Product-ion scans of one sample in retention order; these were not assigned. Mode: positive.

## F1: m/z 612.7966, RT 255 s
(520.2411 100%); (520.7421 65%); (521.2466 22%); (612.7969 21%); (150.0689 11%); (308.1183 8%); (521.7430 6%)

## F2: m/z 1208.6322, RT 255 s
(1208.6334 100%); (1023.5241 10%); (1024.5298 9%); (308.1516 3%); (339.1885 2%); (168.0815 2%); (1191.6366 1%); (644.0368 1%); (498.1061 1%); (1025.5234 1%); (580.3332 1%); (520.2755 1%); (436.2328 1%); (520.7433 1%); (384.2014 1%); (204.0520 1%); (249.1522 1%)

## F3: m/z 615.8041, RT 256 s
(520.2422 100%); (520.7433 71%); (521.2462 30%); (613.2979 15%); (150.0696 12%); (612.7961 11%); (613.7985 10%); (615.8071 8%); (521.7444 6%); (511.2357 5%); (523.2507 5%); (308.1121 5%); (522.2396 4%); (461.6960 4%)

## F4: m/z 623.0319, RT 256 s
(623.0316 100%); (540.0037 86%); (477.9853 32%); (558.0148 29%); (455.9832 19%); (393.9633 19%); (475.9887 18%); (413.9700 13%); (415.9666 11%); (331.9436 10%); (541.0064 9%); (351.9508 8%); (289.9316 5%); (333.9411 5%); (457.9788 5%); (478.9836 4%); (290.9162 4%); (291.9260 4%); (373.9576 4%); (353.9459 4%); (329.9484 4%)

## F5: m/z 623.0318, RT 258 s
(623.0315 100%); (540.0044 85%); (477.9848 32%); (558.0151 28%); (475.9904 18%); (393.9637 18%); (455.9821 15%); (413.9692 11%); (541.0070 11%); (331.9453 10%); (415.9665 10%); (351.9517 7%); (457.9789 6%); (289.9302 5%); (269.9238 5%); (373.9564 4%); (353.9478 4%); (329.9478 4%); (290.9169 4%); (478.9834 4%)

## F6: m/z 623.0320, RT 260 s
(623.0316 100%); (540.0043 84%); (477.9850 34%); (558.0149 28%); (393.9640 20%); (475.9897 20%); (455.9821 17%); (415.9658 12%); (413.9706 12%); (331.9439 11%); (541.0060 9%); (351.9515 8%); (289.9310 6%); (457.9797 6%); (395.9578 5%); (559.0167 4%); (290.9168 4%); (373.9576 4%); (269.9242 4%); (291.9256 4%); (353.9453 4%)

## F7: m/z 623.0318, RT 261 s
(623.0316 100%); (540.0040 84%); (477.9853 29%); (558.0152 28%); (475.9893 17%); (393.9643 16%); (455.9819 15%); (415.9664 12%); (413.9709 10%); (331.9440 10%); (541.0063 10%); (351.9496 5%); (457.9800 5%); (289.9297 5%); (333.9385 4%); (290.9158 4%)

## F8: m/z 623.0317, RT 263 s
(623.0321 100%); (540.0038 79%); (477.9851 32%); (558.0156 25%); (393.9627 19%); (475.9900 18%); (455.9827 15%); (415.9663 11%); (413.9707 11%); (541.0063 9%); (331.9439 9%); (351.9507 7%); (289.9325 6%); (457.9799 5%); (353.9472 4%); (395.9591 4%); (333.9388 4%); (287.9342 4%); (329.9484 3%); (373.9559 3%); (290.9142 3%)

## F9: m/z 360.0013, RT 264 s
(357.1938 100%); (296.9555 73%); (224.9198 72%); (336.8472 63%)

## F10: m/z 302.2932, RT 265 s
(302.2943 100%); (284.2823 17%); (106.0577 9%); (88.0459 7%); (70.0327 7%); (95.0569 4%); (167.0028 4%); (187.1315 3%); (258.2634 3%); (119.0586 3%); (285.2851 3%); (105.0443 3%); (260.9233 2%); (135.0574 2%); (143.0569 2%); (240.2495 2%); (123.0586 2%)

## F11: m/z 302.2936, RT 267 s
(302.2934 100%); (284.2810 18%); (130.9762 11%); (106.0588 10%); (88.0444 9%); (150.9842 7%); (107.0565 6%); (168.9972 6%); (143.0625 5%); (258.2673 4%); (240.2547 4%); (93.0436 4%); (119.0594 4%); (133.0802 4%); (183.0983 3%); (198.9718 3%)

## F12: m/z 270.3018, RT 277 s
(270.3017 100%); (186.2017 19%); (187.2057 4%); (184.1873 4%); (102.1005 2%); (97.9637 1%); (155.0655 1%); (115.9794 1%); (148.0603 1%)

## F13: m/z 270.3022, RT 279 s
(270.3027 100%); (186.2021 35%); (102.1007 4%); (187.2052 3%); (184.1846 2%)

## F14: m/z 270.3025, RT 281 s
(270.3026 100%); (186.2025 33%); (187.2070 5%); (102.1010 2%); (184.1852 1%)

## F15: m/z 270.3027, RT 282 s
(270.3022 100%); (186.2020 29%); (102.0990 4%); (187.2061 3%); (84.9296 3%); (184.1867 2%); (160.9003 2%); (97.9644 1%); (226.2327 1%); (151.9525 1%); (136.9473 1%)

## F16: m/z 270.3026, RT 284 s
(270.3015 100%); (186.2037 30%); (84.9294 5%); (187.2076 3%); (224.9169 3%); (132.9024 2%); (196.9255 2%); (188.8986 2%); (100.0844 2%)

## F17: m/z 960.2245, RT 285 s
(644.0112 100%); (339.1857 47%); (341.2007 22%); (357.1971 12%); (340.1876 10%); (645.0172 7%); (158.9446 6%); (616.7651 6%); (322.0453 5%); (622.0336 5%)

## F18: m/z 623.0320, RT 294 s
(623.0320 100%); (540.0039 90%); (477.9861 33%); (558.0153 31%); (393.9641 21%); (475.9897 19%); (455.9836 17%); (413.9703 15%); (331.9436 12%); (415.9671 11%); (541.0080 9%); (351.9509 8%); (289.9325 6%); (457.9797 6%); (287.9359 5%); (291.9279 5%); (478.9831 5%); (395.9589 4%); (353.9458 4%)

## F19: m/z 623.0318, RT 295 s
(623.0317 100%); (540.0038 89%); (477.9850 34%); (558.0155 28%); (393.9632 22%); (475.9900 21%); (455.9833 16%); (413.9709 13%); (415.9677 12%); (331.9424 10%); (541.0080 10%); (351.9497 7%); (289.9313 7%); (457.9773 5%); (373.9552 4%); (353.9464 4%); (478.9812 4%); (269.9230 4%)

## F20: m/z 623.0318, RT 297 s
(623.0319 100%); (540.0048 83%); (477.9848 31%); (558.0159 28%); (393.9631 19%); (475.9893 17%); (455.9833 16%); (415.9666 12%); (413.9705 12%); (331.9442 10%); (541.0059 8%); (351.9513 7%); (457.9776 6%); (289.9293 5%); (353.9467 4%); (290.9165 4%)

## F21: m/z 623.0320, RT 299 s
(623.0319 100%); (540.0043 84%); (477.9853 32%); (558.0154 28%); (393.9637 19%); (475.9908 18%); (455.9830 18%); (415.9655 12%); (413.9716 12%); (331.9438 9%); (541.0070 9%); (351.9511 8%); (289.9324 7%); (457.9797 5%); (269.9225 4%); (478.9822 4%); (287.9337 4%)

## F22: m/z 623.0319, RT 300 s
(623.0316 100%); (540.0032 87%); (477.9846 35%); (558.0149 27%); (393.9633 19%); (475.9907 19%); (455.9820 16%); (413.9699 12%); (415.9665 11%); (331.9447 11%); (541.0057 8%); (351.9509 8%); (289.9315 7%); (478.9838 5%); (457.9773 5%); (353.9474 4%); (269.9250 4%); (395.9595 4%)

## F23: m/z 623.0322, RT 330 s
(623.0319 100%); (540.0037 88%); (477.9856 32%); (558.0145 27%); (393.9630 18%); (475.9889 17%); (455.9843 16%); (415.9672 11%); (413.9710 11%); (541.0058 9%); (331.9435 9%); (351.9517 7%); (289.9308 6%); (457.9796 6%); (478.9846 5%); (269.9233 4%); (395.9600 4%); (559.0170 4%); (353.9486 4%); (373.9559 4%)

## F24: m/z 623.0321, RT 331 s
(623.0322 100%); (540.0043 89%); (477.9849 33%); (558.0151 28%); (475.9892 21%); (393.9642 19%); (455.9830 17%); (413.9715 13%); (415.9659 13%); (331.9436 11%); (541.0066 9%); (351.9501 7%); (289.9308 7%); (457.9778 5%); (290.9175 4%); (353.9483 4%); (478.9822 4%); (291.9263 4%); (329.9501 4%)

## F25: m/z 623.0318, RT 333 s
(623.0316 100%); (540.0040 84%); (477.9860 31%); (558.0148 29%); (393.9635 20%); (475.9894 18%); (455.9834 17%); (413.9707 13%); (415.9655 11%); (541.0063 11%); (331.9438 11%); (351.9514 8%); (289.9309 7%); (457.9789 6%); (395.9607 5%); (287.9366 4%); (329.9482 4%); (373.9583 4%); (290.9145 4%); (353.9482 4%); (333.9384 4%)

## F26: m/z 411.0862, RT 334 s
(411.0859 100%); (331.2259 6%); (250.9353 5%); (355.1543 5%)

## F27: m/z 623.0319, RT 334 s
(623.0312 100%); (540.0032 82%); (477.9854 33%); (558.0149 26%); (475.9895 18%); (393.9639 17%); (455.9821 16%); (415.9658 11%); (413.9691 10%); (331.9430 10%); (541.0057 8%); (351.9522 6%); (457.9782 5%); (289.9294 5%)

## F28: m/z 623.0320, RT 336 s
(623.0318 100%); (540.0039 84%); (477.9855 30%); (558.0141 28%); (475.9897 19%); (455.9834 17%); (393.9643 15%); (415.9663 12%); (413.9707 11%); (541.0069 10%); (331.9438 9%); (351.9510 6%); (457.9778 5%); (289.9306 5%); (353.9473 4%); (333.9397 4%); (478.9821 4%); (291.9265 4%); (269.9217 4%)

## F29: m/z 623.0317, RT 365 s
(623.0324 100%); (540.0040 86%); (477.9855 34%); (558.0148 31%); (393.9632 19%); (475.9884 18%); (455.9819 18%); (413.9702 13%); (415.9664 12%); (331.9444 9%); (541.0068 8%); (351.9509 8%); (289.9312 6%); (457.9780 6%); (269.9237 4%); (395.9624 4%); (290.9154 4%); (559.0204 4%); (478.9825 4%); (329.9491 4%)

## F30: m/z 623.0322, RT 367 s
(623.0320 100%); (540.0035 87%); (477.9855 31%); (558.0149 30%); (475.9905 18%); (393.9633 18%); (455.9824 16%); (413.9701 12%); (415.9659 11%); (331.9444 10%); (541.0067 10%); (351.9497 8%); (289.9310 6%); (457.9777 6%); (478.9820 4%); (290.9154 4%); (353.9462 4%); (373.9551 4%)

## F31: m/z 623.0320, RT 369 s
(623.0324 100%); (540.0042 84%); (477.9859 33%); (558.0158 29%); (475.9901 20%); (393.9636 17%); (455.9817 16%); (413.9709 12%); (415.9662 12%); (331.9438 9%); (541.0062 8%); (351.9513 8%); (457.9792 6%); (289.9311 5%); (353.9466 4%); (329.9471 4%); (291.9259 4%); (478.9844 4%)

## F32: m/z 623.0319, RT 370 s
(623.0317 100%); (540.0032 84%); (477.9853 33%); (558.0156 28%); (393.9635 19%); (475.9896 18%); (455.9826 18%); (415.9666 12%); (413.9707 10%); (541.0059 10%); (331.9445 10%); (351.9534 8%); (457.9796 5%); (269.9232 5%); (289.9307 5%); (353.9460 5%); (291.9276 4%); (373.9558 4%); (333.9402 4%)

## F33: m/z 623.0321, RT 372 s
(623.0319 100%); (540.0038 81%); (477.9845 30%); (558.0148 30%); (475.9887 19%); (393.9633 17%); (455.9811 17%); (413.9699 13%); (415.9663 11%); (331.9441 9%); (541.0066 9%); (351.9509 8%); (457.9781 5%); (289.9297 5%); (287.9363 4%); (559.0162 4%); (125.9664 4%); (290.9144 4%); (269.9238 4%); (291.9269 3%)

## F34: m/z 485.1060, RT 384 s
(485.1089 100%); (158.9391 8%); (196.8850 5%); (366.1307 5%); (294.8693 5%); (262.2312 5%)

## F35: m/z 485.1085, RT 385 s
(485.1091 100%); (95.0567 1%); (167.0585 1%); (168.9153 1%); (210.9058 1%); (184.8686 1%)

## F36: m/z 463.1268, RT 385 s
(299.0497 100%); (225.0262 86%); (223.0467 56%); (300.0507 34%); (281.0395 27%); (207.0146 22%); (226.0273 16%); (285.0006 14%); (282.0384 12%); (355.0576 11%); (227.0214 11%); (301.0467 10%); (224.0490 10%); (167.0352 9%); (283.0154 9%); (356.0612 9%); (149.0213 8%); (265.0056 7%); (266.9844 6%); (297.0686 5%); (208.0172 4%); (286.9947 4%)

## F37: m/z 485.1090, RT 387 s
(485.1084 100%); (220.9180 4%); (158.9420 3%); (341.9608 3%)

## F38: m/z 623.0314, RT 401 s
(623.0324 100%); (540.0043 83%); (477.9852 30%); (558.0154 28%); (475.9903 18%); (393.9631 18%); (455.9827 15%); (413.9701 11%); (415.9663 11%); (331.9445 10%); (541.0079 9%); (351.9513 8%); (457.9783 5%); (289.9315 5%); (269.9234 5%); (353.9462 4%)

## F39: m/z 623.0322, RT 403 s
(623.0317 100%); (540.0037 79%); (477.9855 29%); (558.0143 26%); (393.9624 18%); (475.9887 18%); (455.9828 15%); (413.9714 11%); (415.9653 10%); (331.9448 9%); (541.0057 9%); (351.9528 6%); (457.9778 5%); (289.9319 5%); (395.9610 4%); (353.9467 4%)

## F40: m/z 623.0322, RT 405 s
(623.0326 100%); (540.0045 87%); (477.9855 33%); (558.0148 30%); (393.9642 21%); (475.9902 19%); (455.9835 16%); (415.9662 12%); (413.9713 11%); (331.9438 10%); (541.0062 10%); (351.9501 10%); (289.9305 7%); (457.9793 5%); (559.0171 4%); (329.9501 4%); (291.9256 4%); (478.9856 4%); (287.9354 4%); (373.9571 4%); (333.9399 4%); (353.9482 4%); (395.9601 4%)

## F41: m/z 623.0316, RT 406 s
(623.0316 100%); (540.0037 85%); (477.9855 32%); (558.0157 28%); (393.9632 19%); (475.9891 18%); (455.9837 16%); (415.9668 12%); (413.9712 11%); (541.0062 10%); (331.9432 9%); (351.9501 5%); (289.9303 5%); (457.9794 5%); (373.9571 4%); (478.9854 4%); (269.9234 4%); (333.9423 4%)

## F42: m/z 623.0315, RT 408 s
(623.0319 100%); (540.0040 79%); (477.9846 30%); (558.0151 24%); (475.9890 19%); (393.9637 17%); (455.9835 16%); (413.9707 11%); (415.9650 11%); (331.9439 10%); (541.0068 9%); (351.9518 6%); (457.9789 5%); (289.9320 4%); (269.9247 4%)

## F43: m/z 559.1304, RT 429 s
(559.1287 100%); (184.8702 3%); (377.1930 2%)

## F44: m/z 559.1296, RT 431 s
(559.1296 100%); (184.8691 1%); (357.0596 1%)

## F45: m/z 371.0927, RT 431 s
(284.9986 100%); (268.9655 38%); (299.0500 34%); (266.9852 32%); (286.9912 25%); (73.0152 19%); (285.9984 19%); (267.9852 16%); (300.0503 15%); (149.0243 14%); (250.9556 11%); (91.0286 10%); (355.0593 10%); (303.0089 10%); (147.0428 9%); (281.0357 9%); (283.0198 8%); (269.9695 7%); (270.9576 6%); (167.0330 6%); (184.8709 5%); (100.9452 4%)

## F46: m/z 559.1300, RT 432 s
(559.1292 100%); (357.0612 1%); (226.9366 1%); (216.9053 1%); (182.0704 1%); (184.8669 1%)

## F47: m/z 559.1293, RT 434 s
(559.1305 100%); (184.8664 3%); (457.9824 3%); (90.9470 3%); (216.9071 2%); (288.9053 2%); (308.2109 2%); (415.0618 2%)

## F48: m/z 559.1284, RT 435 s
(559.1292 100%); (184.8688 11%); (158.9445 6%); (128.9299 6%); (377.2014 6%); (242.8376 4%); (138.0099 3%)

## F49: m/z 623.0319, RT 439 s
(623.0323 100%); (540.0041 80%); (477.9854 36%); (558.0143 29%); (393.9643 19%); (475.9891 16%); (455.9828 15%); (413.9709 13%); (415.9653 11%); (331.9442 9%); (541.0079 8%); (351.9502 7%); (289.9308 7%); (457.9788 5%); (478.9828 4%); (353.9465 4%)

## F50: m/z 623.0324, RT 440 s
(623.0312 100%); (540.0041 87%); (477.9856 31%); (558.0144 27%); (393.9639 18%); (475.9891 18%); (455.9835 15%); (415.9669 13%); (413.9715 12%); (331.9441 11%); (541.0060 9%); (351.9512 7%); (457.9776 6%); (289.9306 6%); (353.9461 4%); (373.9565 4%); (395.9602 4%); (287.9360 4%); (290.9147 4%)

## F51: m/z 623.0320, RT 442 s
(623.0322 100%); (540.0042 80%); (477.9855 34%); (558.0142 27%); (475.9884 21%); (393.9637 20%); (455.9815 16%); (415.9664 12%); (413.9700 12%); (541.0067 11%); (331.9438 10%); (351.9510 7%); (289.9302 5%); (457.9764 5%); (395.9599 4%); (353.9483 4%)

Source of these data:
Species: Cyanobacteria
Mass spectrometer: maXis
Method: C18 reversed phase, ESI, maXis Q-TOF
Data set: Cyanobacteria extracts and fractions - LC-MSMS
